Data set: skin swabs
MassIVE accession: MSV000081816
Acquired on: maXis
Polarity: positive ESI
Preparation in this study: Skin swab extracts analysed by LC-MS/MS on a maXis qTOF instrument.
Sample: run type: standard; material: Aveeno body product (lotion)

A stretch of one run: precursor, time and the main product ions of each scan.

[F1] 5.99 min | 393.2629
97.986   31% / 149.020   12% / 187.019   17% / 227.087   20% / 257.825   15% / 277.885   18% / 309.206   18% / 319.148   15% / 324.954   15% / 329.755   5% / 331.111   26% / 333.162   12% / 348.191   18% / 352.201   19% / 355.166   11% / 372.185   10% / 372.232   26% / 372.770   34% / 377.036   22% / 391.155   18% / 393.261   100%

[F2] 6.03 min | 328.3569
124.119   6% / 127.057   4% / 225.111   2% / 238.252   4% / 267.163   2% / 267.269   10% / 285.272   3% / 289.985   3% / 307.732   3% / 311.304   2% / 326.342   24% / 326.375   5% / 328.356   100%

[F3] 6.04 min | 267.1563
97.101   6% / 184.100   22% / 265.130   22% / 267.154   100%

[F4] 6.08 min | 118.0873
96.516   15% / 118.086   100%

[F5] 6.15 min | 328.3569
140.908   1% / 179.825   1% / 193.195   2% / 201.030   1% / 202.796   1% / 221.158   1% / 241.204   1% / 245.833   1% / 249.186   1% / 264.053   1% / 264.876   1% / 267.269   20% / 268.270   4% / 269.270   1% / 281.881   1% / 307.217   1% / 313.187   1% / 326.342   25% / 328.356   100%

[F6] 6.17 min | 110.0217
79.018   29% / 87.004   36% / 98.015   36% / 110.020   100%

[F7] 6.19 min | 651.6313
89.062   3% / 133.086   3% / 240.269   8% / 243.148   2% / 284.330   40% / 285.336   9% / 327.058   3% / 332.330   100% / 333.340   21% / 334.340   6% / 500.054   3% / 572.191   2% / 643.593   2% / 651.635   5%

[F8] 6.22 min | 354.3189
101.064   20% / 156.958   22% / 240.022   15% / 243.209   16% / 271.973   23% / 291.188   17% / 295.288   21% / 299.257   21% / 311.195   25% / 313.285   26% / 331.303   100% / 332.311   23% / 337.298   15% / 354.316   45%

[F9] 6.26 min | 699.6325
191.835   2% / 240.269   11% / 241.272   3% / 291.211   2% / 332.329   100% / 333.333   24% / 596.738   2% / 699.636   6%

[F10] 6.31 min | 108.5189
89.509   38% / 97.516   25% / 98.516   100%

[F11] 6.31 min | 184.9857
97.968   12% / 98.969   10% / 99.047   12% / 116.973   13% / 117.980   24% / 125.969   21% / 126.967   14% / 139.988   16% / 140.995   20% / 142.969   7% / 143.959   100% / 143.985   15% / 161.971   28% / 179.988   21% / 184.983   35%

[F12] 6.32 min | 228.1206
145.075   34% / 145.959   70% / 153.006   42% / 165.958   35% / 177.964   21% / 186.981   45% / 194.968   5% / 206.964   26% / 209.190   31% / 211.989   21% / 214.985   22% / 219.989   75% / 221.942   16% / 228.124   100%

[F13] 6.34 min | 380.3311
91.058   13% / 178.044   4% / 181.101   15% / 203.965   3% / 212.245   2% / 244.031   5% / 261.088   1% / 271.830   4% / 288.266   28% / 289.272   5% / 290.101   1% / 316.746   3% / 334.850   4% / 348.964   3% / 354.240   3% / 363.101   2% / 378.286   4% / 380.331   100%

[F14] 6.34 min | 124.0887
115.966   30% / 116.973   27% / 124.088   100%

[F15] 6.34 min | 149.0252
108.962   8% / 119.094   15% / 140.953   11% / 149.026   100%

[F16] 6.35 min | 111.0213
78.000   20% / 79.995   26% / 87.004   42% / 88.025   12% / 89.879   8% / 90.011   17% / 90.034   4% / 91.007   22% / 96.013   2% / 98.003   16% / 98.941   21% / 99.015   30% / 100.012   46% / 100.959   16% / 105.933   18% / 109.019   4% / 111.022   100%

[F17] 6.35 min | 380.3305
134.102   5% / 135.970   6% / 168.024   6% / 172.956   8% / 181.104   15% / 212.162   8% / 259.181   10% / 288.264   17% / 289.278   2% / 298.005   7% / 298.908   6% / 308.333   6% / 322.309   8% / 347.853   6% / 351.839   7% / 355.826   3% / 359.358   3% / 380.330   100%

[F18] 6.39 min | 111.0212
96.007   76% / 99.011   100% / 111.024   15%

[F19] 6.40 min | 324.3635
123.113   1% / 202.836   1% / 219.174   1% / 239.858   1% / 241.827   1% / 322.320   1% / 324.362   100%

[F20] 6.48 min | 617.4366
89.060   31% / 133.085   100% / 177.110   69% / 193.961   23% / 208.989   19% / 251.052   27% / 254.143   21% / 257.247   21% / 283.173   25% / 301.269   17% / 339.089   30% / 344.688   31% / 353.222   26% / 356.089   18% / 380.311   28% / 385.290   19% / 402.806   26% / 471.181   19% / 472.735   34% / 523.262   15% / 536.476   23% / 544.759   29% / 561.287   15% / 579.211   19% / 586.886   34% / 608.912   26% / 611.400   21% / 611.914   16% / 612.392   33% / 613.344   20% / 614.350   29% / 617.441   55%

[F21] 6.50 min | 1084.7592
87.041   12% / 111.113   10% / 133.086   56% / 135.105   8% / 177.109   13% / 221.135   7% / 257.246   25% / 301.269   35% / 319.783   10% / 353.218   22% / 389.323   8% / 550.303   12% / 570.724   5% / 617.369   5% / 659.689   12% / 661.698   9% / 702.520   6% / 715.953   6% / 773.092   13% / 787.656   6% / 789.636   8% / 844.370   8% / 974.980   7% / 1001.615   6% / 1001.673   11% / 1002.664   5% / 1018.628   6% / 1030.819   6% / 1040.601   8% / 1044.701   9% / 1056.600   8% / 1062.647   5% / 1067.710   6% / 1069.750   8% / 1074.458   6% / 1084.753   100%

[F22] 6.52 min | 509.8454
89.060   40% / 102.068   18% / 111.124   13% / 114.138   12% / 117.095   12% / 133.085   100% / 144.078   14% / 177.113   70% / 177.155   14% / 205.017   15% / 221.136   11% / 221.184   15% / 233.854   11% / 252.935   12% / 257.240   14% / 283.174   20% / 305.173   12% / 314.346   15% / 324.767   17% / 333.197   15% / 342.191   14% / 371.235   13% / 377.206   13% / 378.223   15% / 417.243   34% / 419.229   38% / 433.348   12% / 455.325   12% / 490.843   13% / 501.332   70% / 501.459   12% / 503.349   14% / 507.324   45% / 509.847   55%

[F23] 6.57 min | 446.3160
89.058   76% / 122.909   58% / 133.072   63% / 133.930   70% / 177.026   85% / 187.955   39% / 243.895   54% / 252.909   64% / 279.071   41% / 285.239   65% / 287.182   84% / 305.097   16% / 328.145   71% / 333.184   100% / 338.237   62% / 338.755   17% / 351.194   67% / 360.084   70% / 366.694   28% / 372.139   80% / 400.969   46% / 409.197   75% / 411.174   62% / 424.324   72% / 437.240   59%

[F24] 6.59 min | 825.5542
133.090   3% / 177.790   1% / 178.117   3% / 221.138   2% / 239.152   4% / 312.363   1% / 371.251   1% / 449.067   1% / 493.594   2% / 525.598   1% / 564.220   4% / 616.506   2% / 653.580   3% / 725.409   2% / 744.627   2% / 789.200   1% / 821.599   3% / 822.555   2% / 822.620   6% / 823.081   1% / 823.598   2% / 825.554   100%

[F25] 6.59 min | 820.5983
133.087   7% / 177.115   13% / 178.124   9% / 257.247   8% / 274.792   5% / 312.363   17% / 313.367   13% / 319.059   7% / 364.148   4% / 377.157   5% / 380.681   5% / 380.770   6% / 397.261   6% / 417.259   5% / 433.774   9% / 491.723   3% / 504.100   8% / 532.709   4% / 561.580   4% / 574.843   3% / 576.743   6% / 610.521   6% / 633.785   4% / 714.433   3% / 737.988   3% / 739.919   9% / 760.548   4% / 761.974   5% / 774.494   5% / 775.536   6% / 776.433   4% / 777.007   4% / 798.908   5% / 803.549   4% / 804.551   4% / 820.597   100%

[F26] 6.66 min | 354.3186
100.074   15% / 130.995   4% / 186.982   12% / 235.003   17% / 288.863   6% / 291.845   14% / 295.239   19% / 313.152   16% / 314.290   18% / 325.156   9% / 331.300   100% / 332.309   15% / 345.408   11% / 349.314   13% / 352.400   11% / 354.318   75%

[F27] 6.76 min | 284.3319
95.088   2% / 141.156   5% / 158.976   6% / 165.165   7% / 190.871   3% / 192.874   4% / 200.870   7% / 202.868   5% / 205.879   5% / 208.892   7% / 208.984   4% / 215.898   4% / 220.811   3% / 225.219   5% / 230.866   9% / 241.888   6% / 243.884   8% / 245.151   5% / 246.856   4% / 252.892   3% / 254.926   5% / 256.903   5% / 257.920   5% / 261.898   17% / 284.331   100%

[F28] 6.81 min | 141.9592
96.974   10% / 97.969   100% / 99.943   12% / 102.948   14% / 108.963   11% / 114.945   6% / 126.970   9% / 138.973   16% / 139.985   15% / 141.959   53%

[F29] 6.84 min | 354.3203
99.061   13% / 103.059   22% / 110.869   4% / 119.089   16% / 131.091   23% / 140.093   23% / 144.093   10% / 161.121   17% / 229.117   12% / 245.230   29% / 255.195   21% / 262.869   15% / 263.236   79% / 264.206   12% / 264.234   21% / 264.867   18% / 270.314   27% / 285.335   12% / 298.026   14% / 299.313   6% / 300.244   4% / 313.293   43% / 314.294   27% / 316.870   8% / 331.301   97% / 332.313   21% / 333.285   18% / 333.324   16% / 337.289   12% / 338.278   19% / 352.393   22% / 354.325   100%

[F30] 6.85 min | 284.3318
123.120   5% / 192.869   3% / 200.871   9% / 206.185   5% / 213.854   4% / 215.881   6% / 220.866   4% / 230.873   5% / 241.897   3% / 242.067   3% / 243.196   5% / 243.219   7% / 243.886   10% / 249.921   4% / 259.892   10% / 260.912   2% / 261.893   12% / 267.272   4% / 269.251   4% / 269.837   3% / 273.059   3% / 279.908   2% / 282.279   6% / 284.331   100%

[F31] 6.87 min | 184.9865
98.970   17% / 99.969   33% / 114.960   7% / 117.981   85% / 126.971   26% / 127.093   16% / 127.975   12% / 129.974   10% / 139.984   13% / 140.993   14% / 143.958   100% / 144.953   14% / 145.955   26% / 156.969   19% / 161.977   19% / 162.009   19% / 178.949   3% / 179.954   10% / 179.979   17% / 180.987   17% / 182.980   12% / 184.988   20%

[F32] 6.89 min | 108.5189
77.998   28% / 80.942   27% / 89.009   60% / 90.036   13% / 98.014   100% / 100.951   24%

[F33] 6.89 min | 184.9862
97.969   7% / 98.961   26% / 99.971   49% / 114.946   11% / 116.973   23% / 117.983   28% / 126.922   11% / 126.970   12% / 127.914   10% / 127.976   20% / 130.961   11% / 138.952   15% / 139.989   32% / 140.998   27% / 141.966   16% / 142.970   13% / 143.959   80% / 145.951   23% / 160.976   8% / 161.939   15% / 161.970   100% / 162.035   10% / 180.018   17% / 182.991   19% / 184.984   34%

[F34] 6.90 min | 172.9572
130.933   11% / 131.930   100% / 132.002   17% / 132.933   24% / 140.910   5% / 148.942   12% / 149.939   37% / 152.045   19% / 153.956   14% / 166.969   3%

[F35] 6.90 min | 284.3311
139.987   4% / 161.131   5% / 162.133   1% / 170.981   4% / 177.148   5% / 186.195   3% / 190.871   4% / 196.869   6% / 201.875   3% / 202.865   2% / 210.878   5% / 215.875   4% / 216.886   4% / 223.103   3% / 228.863   5% / 230.862   5% / 236.877   4% / 241.898   4% / 243.193   47% / 243.886   8% / 244.892   5% / 259.890   14% / 261.899   4% / 267.280   3% / 269.244   3% / 282.286   3% / 284.331   100%

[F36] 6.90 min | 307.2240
126.138   8% / 137.093   7% / 151.134   4% / 184.892   2% / 214.894   4% / 221.944   1% / 223.120   6% / 228.852   2% / 231.185   7% / 242.047   5% / 249.182   11% / 264.850   5% / 265.174   3% / 266.834   5% / 267.168   7% / 269.862   3% / 290.880   3% / 291.213   7% / 305.244   2% / 305.301   7% / 307.225   100%

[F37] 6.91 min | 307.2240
91.055   14% / 131.931   11% / 135.076   11% / 135.930   8% / 164.868   3% / 177.091   10% / 199.023   3% / 200.857   13% / 205.105   12% / 230.796   7% / 246.949   11% / 247.857   6% / 248.177   5% / 249.217   10% / 254.869   7% / 258.867   8% / 267.893   15% / 269.892   13% / 278.070   5% / 280.015   7% / 290.206   8% / 305.305   7% / 307.223   100%

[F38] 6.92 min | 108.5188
89.009   82% / 90.008   76% / 92.032   19% / 98.955   100% / 99.948   88%

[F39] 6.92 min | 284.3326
97.103   5% / 157.126   2% / 174.948   4% / 202.853   3% / 208.173   1% / 213.888   5% / 225.183   14% / 229.867   4% / 230.864   5% / 241.887   16% / 242.867   2% / 243.194   28% / 244.196   8% / 245.904   2% / 259.894   1% / 261.886   3% / 266.251   4% / 282.274   4% / 284.330   100%

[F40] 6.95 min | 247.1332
90.974   18% / 93.069   19% / 95.091   24% / 97.103   17% / 99.078   21% / 109.100   22% / 111.147   17% / 123.120   40% / 133.103   35% / 146.974   76% / 148.974   34% / 155.050   20% / 161.091   23% / 164.986   100% / 165.159   17% / 166.983   63% / 167.038   31% / 168.991   28% / 174.979   33% / 177.163   17% / 183.046   23% / 183.070   18% / 183.968   18% / 187.999   26% / 189.171   16% / 190.987   16% / 193.049   31% / 203.173   18% / 204.192   20% / 205.109   49% / 206.101   32% / 207.107   17% / 209.087   20% / 210.036   16% / 223.087   17% / 239.104   17%
